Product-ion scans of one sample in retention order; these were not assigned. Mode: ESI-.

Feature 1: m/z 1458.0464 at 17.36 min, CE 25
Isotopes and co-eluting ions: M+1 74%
+++ >30%: m/z 152.9954, 281.2497, 283.2653
++ 10-30%: m/z 78.9581, 282.2527, 417.2419, 419.2569, 435.2551, 699.5000, 701.5159, 1458.0419
+ <10%: m/z 96.9688, 215.1156, 231.9754, 255.2337, 309.2805, 328.3327, 418.2462, 437.2697, 673.4930, 1204.8495, 1313.3679

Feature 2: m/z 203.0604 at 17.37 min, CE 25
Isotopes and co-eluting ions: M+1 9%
+++ >30%: m/z 161.0129, 203.0607
++ 10-30%: m/z 114.9382, 118.9660
+ <10%: m/z 115.9198, 156.9989, 158.9277, 158.9969, 160.8928, 175.0652

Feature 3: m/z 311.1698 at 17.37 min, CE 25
+++ >30%: m/z 174.9559, 311.1696
+ <10%: m/z 146.9609, 242.9441, 301.9489

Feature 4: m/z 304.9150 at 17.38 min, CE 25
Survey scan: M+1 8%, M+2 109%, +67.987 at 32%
+++ >30%: m/z 174.9559
++ 10-30%: m/z 146.9606
+ <10%: m/z 102.5282, 108.1859, 165.2824, 214.4388, 214.4565, 230.4653

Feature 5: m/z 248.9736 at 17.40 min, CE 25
+++ >30%: m/z 112.9850, 248.9741
+ <10%: m/z 180.9729

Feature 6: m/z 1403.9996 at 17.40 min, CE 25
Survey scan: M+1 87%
+++ >30%: m/z 78.9580, 152.9956, 255.2336, 281.2493, 391.2265, 673.4852
++ 10-30%: m/z 409.2403, 417.2403, 1403.9985
+ <10%: m/z 151.8439, 215.1379, 239.8295, 247.7843, 253.2158, 256.2370, 283.2647, 621.2508, 648.9607

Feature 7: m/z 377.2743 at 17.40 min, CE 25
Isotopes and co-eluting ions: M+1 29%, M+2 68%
+++ >30%: m/z 122.6325, 127.5820, 143.3613, 146.8347

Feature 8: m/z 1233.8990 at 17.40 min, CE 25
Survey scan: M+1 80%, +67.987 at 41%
+++ >30%: m/z 112.9849
++ 10-30%: m/z 282.7375, 398.2044, 774.9274, 965.2552

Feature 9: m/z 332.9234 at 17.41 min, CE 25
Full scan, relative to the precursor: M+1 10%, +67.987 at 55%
+++ >30%: m/z 112.9849
++ 10-30%: m/z 265.1486
+ <10%: m/z 128.9258

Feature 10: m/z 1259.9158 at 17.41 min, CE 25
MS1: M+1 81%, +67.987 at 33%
+++ >30%: m/z 112.9850
++ 10-30%: m/z 217.5722, 295.3227

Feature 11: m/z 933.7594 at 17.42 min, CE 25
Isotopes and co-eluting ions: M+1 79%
+++ >30%: m/z 217.9868, 302.9324, 579.5812, 890.8405

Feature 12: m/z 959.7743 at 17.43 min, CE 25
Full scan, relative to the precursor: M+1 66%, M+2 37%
+++ >30%: m/z 124.9036, 175.1448, 780.5887

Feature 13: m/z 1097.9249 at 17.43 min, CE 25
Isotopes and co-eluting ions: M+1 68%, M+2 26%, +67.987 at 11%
+++ >30%: m/z 168.0428, 283.2653, 753.6315, 1037.9036
++ 10-30%: m/z 78.9579, 255.2338, 781.6630
+ <10%: m/z 122.9844, 215.7899, 771.6379

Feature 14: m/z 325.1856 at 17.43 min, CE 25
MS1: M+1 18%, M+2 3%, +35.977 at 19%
+++ >30%: m/z 325.1854
+ <10%: m/z 75.4704, 94.1718, 94.2768, 114.5487, 301.9464, 307.8290

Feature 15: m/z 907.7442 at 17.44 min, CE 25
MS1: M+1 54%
+++ >30%: m/z 84.7590, 144.7142, 243.6981, 258.3586

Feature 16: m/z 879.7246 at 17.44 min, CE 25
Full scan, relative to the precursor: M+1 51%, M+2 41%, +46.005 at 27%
+++ >30%: m/z 196.1530, 206.8070, 215.1899, 215.2100, 320.7663, 689.5191

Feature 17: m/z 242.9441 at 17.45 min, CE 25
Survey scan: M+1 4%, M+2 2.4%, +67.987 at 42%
+++ >30%: m/z 174.9559
++ 10-30%: m/z 146.9608

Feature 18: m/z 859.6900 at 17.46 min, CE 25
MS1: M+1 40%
+++ >30%: m/z 799.6652
++ 10-30%: m/z 75.1298, 77.3815, 142.1581, 168.0427

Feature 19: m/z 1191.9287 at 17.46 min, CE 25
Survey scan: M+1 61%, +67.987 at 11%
+++ >30%: m/z 112.9851
++ 10-30%: m/z 93.8129, 97.3806, 145.6039, 158.2277

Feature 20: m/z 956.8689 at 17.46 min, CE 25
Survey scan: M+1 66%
+++ >30%: m/z 281.2495
++ 10-30%: m/z 79.0121, 195.2514, 270.2737, 499.3244

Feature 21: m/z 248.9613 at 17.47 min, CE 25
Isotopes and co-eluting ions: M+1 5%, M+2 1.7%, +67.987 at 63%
+++ >30%: m/z 112.9849
+ <10%: m/z 180.9730

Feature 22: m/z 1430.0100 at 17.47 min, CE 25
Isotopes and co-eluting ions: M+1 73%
+++ >30%: m/z 78.9581, 152.9957, 255.2333, 281.2497
++ 10-30%: m/z 253.2180, 282.2539, 391.2251, 417.2429, 673.4805, 699.4971, 1430.0140
+ <10%: m/z 137.0980, 283.2629, 435.2516, 539.3724, 539.4631, 595.3866, 734.8219, 893.8871, 1200.3599

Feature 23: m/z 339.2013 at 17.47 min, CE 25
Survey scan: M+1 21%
+++ >30%: m/z 339.2010
+ <10%: m/z 115.1291, 170.0867, 203.9362, 216.9953

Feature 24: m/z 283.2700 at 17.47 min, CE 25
+++ >30%: m/z 85.4608, 97.5270

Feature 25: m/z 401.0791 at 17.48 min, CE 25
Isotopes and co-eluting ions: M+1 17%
+++ >30%: m/z 112.9849, 313.1018, 331.1109, 357.0909
++ 10-30%: m/z 86.1056, 94.0374, 112.9777, 169.0392, 299.7122

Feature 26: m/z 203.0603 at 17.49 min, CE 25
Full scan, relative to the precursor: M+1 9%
+++ >30%: m/z 161.0130
++ 10-30%: m/z 114.9379, 118.9656, 203.0604
+ <10%: m/z 99.9248, 113.0600, 116.9387, 118.9220, 156.9995, 158.9975, 160.8929, 175.0654

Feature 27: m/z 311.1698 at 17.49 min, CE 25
+++ >30%: m/z 174.9559, 311.1696
+ <10%: m/z 146.9610, 242.9449

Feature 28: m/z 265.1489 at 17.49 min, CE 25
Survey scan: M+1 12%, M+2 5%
+++ >30%: m/z 112.9849, 265.1487
+ <10%: m/z 103.2950, 186.3456, 219.8456

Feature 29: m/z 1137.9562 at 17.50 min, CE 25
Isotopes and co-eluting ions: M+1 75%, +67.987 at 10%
+++ >30%: m/z 168.0427, 793.6640, 1077.9435
++ 10-30%: m/z 76.0971, 83.9471, 87.0370, 121.9285, 151.0177, 283.2626, 454.5199, 638.2147

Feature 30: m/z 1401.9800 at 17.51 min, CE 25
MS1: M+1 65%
+++ >30%: m/z 78.9582, 152.9953, 253.2180, 255.2339, 281.2487
++ 10-30%: m/z 103.9313, 216.1737, 254.2231, 330.8844, 389.2130, 391.2254, 528.0729, 671.4670, 673.4908, 905.9446, 1401.9886

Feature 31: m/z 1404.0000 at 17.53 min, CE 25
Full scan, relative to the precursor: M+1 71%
+++ >30%: m/z 152.9949, 255.2338, 281.2489, 391.2275, 673.4872
++ 10-30%: m/z 78.9582, 215.1513, 392.7250, 409.2401, 921.1191, 1403.9938
+ <10%: m/z 135.0166, 201.1162, 467.2148, 731.6283, 1137.0928

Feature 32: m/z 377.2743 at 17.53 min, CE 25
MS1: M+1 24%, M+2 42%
+++ >30%: m/z 104.9527, 134.5216, 135.5711, 176.7022, 216.0879

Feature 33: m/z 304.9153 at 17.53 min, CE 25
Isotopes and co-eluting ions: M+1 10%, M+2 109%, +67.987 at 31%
+++ >30%: m/z 174.9559
++ 10-30%: m/z 146.9613
+ <10%: m/z 141.7721, 161.5020, 182.4070, 216.7970

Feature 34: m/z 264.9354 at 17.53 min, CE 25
+++ >30%: m/z 112.9850
++ 10-30%: m/z 96.9595
+ <10%: m/z 140.7676

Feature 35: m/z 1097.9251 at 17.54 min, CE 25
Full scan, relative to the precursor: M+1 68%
+++ >30%: m/z 283.2655, 753.6215, 1037.8989
++ 10-30%: m/z 78.9585, 79.9395, 154.0778, 168.0428, 215.7829, 251.3008, 720.0856, 823.8240

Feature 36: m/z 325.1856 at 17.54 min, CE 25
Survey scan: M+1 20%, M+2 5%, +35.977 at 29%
+++ >30%: m/z 325.1855
+ <10%: m/z 86.3023, 87.0453, 170.1179, 194.3649, 220.6772

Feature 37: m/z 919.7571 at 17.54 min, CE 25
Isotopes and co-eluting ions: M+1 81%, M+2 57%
+++ >30%: m/z 223.0300, 223.9495, 224.9226, 301.9466, 386.3790, 456.5582, 472.7034, 485.2410, 631.5029, 741.6168

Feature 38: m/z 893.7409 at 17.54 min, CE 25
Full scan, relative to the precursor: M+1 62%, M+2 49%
+++ >30%: m/z 86.1117, 137.9971, 236.9679, 413.8431, 435.8948

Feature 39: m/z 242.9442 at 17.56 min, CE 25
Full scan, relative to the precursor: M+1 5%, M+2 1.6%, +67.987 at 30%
+++ >30%: m/z 174.9560
++ 10-30%: m/z 146.9608

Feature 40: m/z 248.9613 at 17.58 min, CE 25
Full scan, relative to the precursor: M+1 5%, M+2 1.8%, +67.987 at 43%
+++ >30%: m/z 112.9849

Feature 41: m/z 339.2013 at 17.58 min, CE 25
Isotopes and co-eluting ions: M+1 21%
+++ >30%: m/z 339.2005
+ <10%: m/z 134.9767, 202.9658, 242.1340, 291.1197, 305.7032

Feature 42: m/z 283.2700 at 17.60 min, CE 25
+++ >30%: m/z 80.7459, 89.4404, 95.8106, 134.2267, 153.3137, 153.3292, 167.1895, 181.2181

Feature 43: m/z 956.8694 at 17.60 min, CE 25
+++ >30%: m/z 109.9331, 148.8521, 180.8407, 207.9451, 281.2497, 301.9469

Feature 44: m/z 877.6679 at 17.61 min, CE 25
+++ >30%: m/z 104.4509, 125.7743, 127.7640, 137.9049, 179.0294, 299.3248

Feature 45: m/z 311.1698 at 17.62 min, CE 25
+++ >30%: m/z 174.9559, 311.1697
+ <10%: m/z 146.9604, 216.7956

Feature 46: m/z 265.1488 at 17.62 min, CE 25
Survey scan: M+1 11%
+++ >30%: m/z 112.9848, 265.1485
+ <10%: m/z 79.8740, 96.9592

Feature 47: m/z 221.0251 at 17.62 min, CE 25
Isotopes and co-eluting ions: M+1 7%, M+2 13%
+++ >30%: m/z 177.0350, 221.0250
++ 10-30%: m/z 133.0445, 216.2139
+ <10%: m/z 157.8424

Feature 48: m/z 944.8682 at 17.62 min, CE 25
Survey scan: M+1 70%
+++ >30%: m/z 214.1784, 281.2511, 324.1672, 425.4193, 623.8281, 658.4252, 925.3275

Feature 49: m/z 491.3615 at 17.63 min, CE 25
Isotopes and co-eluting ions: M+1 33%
+++ >30%: m/z 138.1588, 170.1388, 217.8313, 418.7894

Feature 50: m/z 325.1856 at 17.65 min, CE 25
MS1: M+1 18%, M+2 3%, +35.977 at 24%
+++ >30%: m/z 325.1854
+ <10%: m/z 124.1304, 144.9027, 215.1493, 322.3201

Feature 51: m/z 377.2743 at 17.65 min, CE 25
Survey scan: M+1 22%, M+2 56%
+++ >30%: m/z 96.9723, 158.8931, 301.9527, 346.3696

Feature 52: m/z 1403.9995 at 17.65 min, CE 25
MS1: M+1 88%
+++ >30%: m/z 78.9583, 152.9958, 255.2341, 281.2500, 391.2291
++ 10-30%: m/z 153.8578, 183.9628, 190.8801, 217.9097, 249.1729, 673.4885, 1404.0132

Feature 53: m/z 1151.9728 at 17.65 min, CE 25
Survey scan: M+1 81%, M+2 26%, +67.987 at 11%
+++ >30%: m/z 100.9718, 150.1367, 168.0429, 309.2817, 572.5032, 749.8820, 781.6625, 1033.9042, 1091.9537
++ 10-30%: m/z 143.9179, 159.1726, 301.9825, 643.9488

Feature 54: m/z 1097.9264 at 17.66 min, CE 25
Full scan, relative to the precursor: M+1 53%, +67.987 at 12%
+++ >30%: m/z 283.2661, 486.9348, 576.4127, 597.3806, 753.6307, 1037.9049

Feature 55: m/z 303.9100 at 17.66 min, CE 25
+++ >30%: m/z 85.7373, 87.8019, 93.4968, 98.0342, 235.9269

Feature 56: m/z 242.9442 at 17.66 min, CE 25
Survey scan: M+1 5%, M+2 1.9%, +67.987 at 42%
+++ >30%: m/z 174.9560
++ 10-30%: m/z 146.9608

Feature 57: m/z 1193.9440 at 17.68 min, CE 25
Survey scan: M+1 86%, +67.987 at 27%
+++ >30%: m/z 112.9848
++ 10-30%: m/z 102.9945, 189.0094, 418.7988, 795.1989, 1100.5363

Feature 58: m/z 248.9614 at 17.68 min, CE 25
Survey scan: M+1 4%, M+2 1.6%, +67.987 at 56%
+++ >30%: m/z 112.9850

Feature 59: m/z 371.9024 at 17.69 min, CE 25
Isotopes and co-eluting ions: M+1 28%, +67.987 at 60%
+++ >30%: m/z 235.9259
++ 10-30%: m/z 76.6717, 87.5973, 103.9193, 105.6865, 215.2963, 215.3161

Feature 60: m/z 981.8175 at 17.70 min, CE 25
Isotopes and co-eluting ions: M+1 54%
+++ >30%: m/z 84.5873, 108.9694, 209.2258, 575.9789

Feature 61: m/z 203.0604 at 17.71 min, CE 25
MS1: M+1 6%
+++ >30%: m/z 161.0130
++ 10-30%: m/z 114.9380, 203.0605
+ <10%: m/z 89.9281, 115.9203, 116.9385, 118.9656, 156.9990, 158.9287, 158.9974, 159.8932, 160.8922

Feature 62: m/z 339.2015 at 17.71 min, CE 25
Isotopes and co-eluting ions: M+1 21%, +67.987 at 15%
+++ >30%: m/z 339.2010
+ <10%: m/z 126.1040, 134.9762, 156.1505, 165.9963, 202.9668, 233.1050, 317.0992

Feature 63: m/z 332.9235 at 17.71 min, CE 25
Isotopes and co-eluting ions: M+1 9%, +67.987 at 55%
+++ >30%: m/z 112.9850
++ 10-30%: m/z 265.1487
+ <10%: m/z 91.0150, 180.9738, 200.1836, 295.9896, 306.2029

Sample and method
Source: Homo sapiens
Acquired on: ABI Sciex 6600 TripleTOF
Study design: Untargeted metabolomics of wild-type and circLARP2-deficient (CRISPR knockout) PLC hepatocellular carcinoma cells. The study asks how loss of this circular RNA changes cellular metabolism and lipid content.
Preparation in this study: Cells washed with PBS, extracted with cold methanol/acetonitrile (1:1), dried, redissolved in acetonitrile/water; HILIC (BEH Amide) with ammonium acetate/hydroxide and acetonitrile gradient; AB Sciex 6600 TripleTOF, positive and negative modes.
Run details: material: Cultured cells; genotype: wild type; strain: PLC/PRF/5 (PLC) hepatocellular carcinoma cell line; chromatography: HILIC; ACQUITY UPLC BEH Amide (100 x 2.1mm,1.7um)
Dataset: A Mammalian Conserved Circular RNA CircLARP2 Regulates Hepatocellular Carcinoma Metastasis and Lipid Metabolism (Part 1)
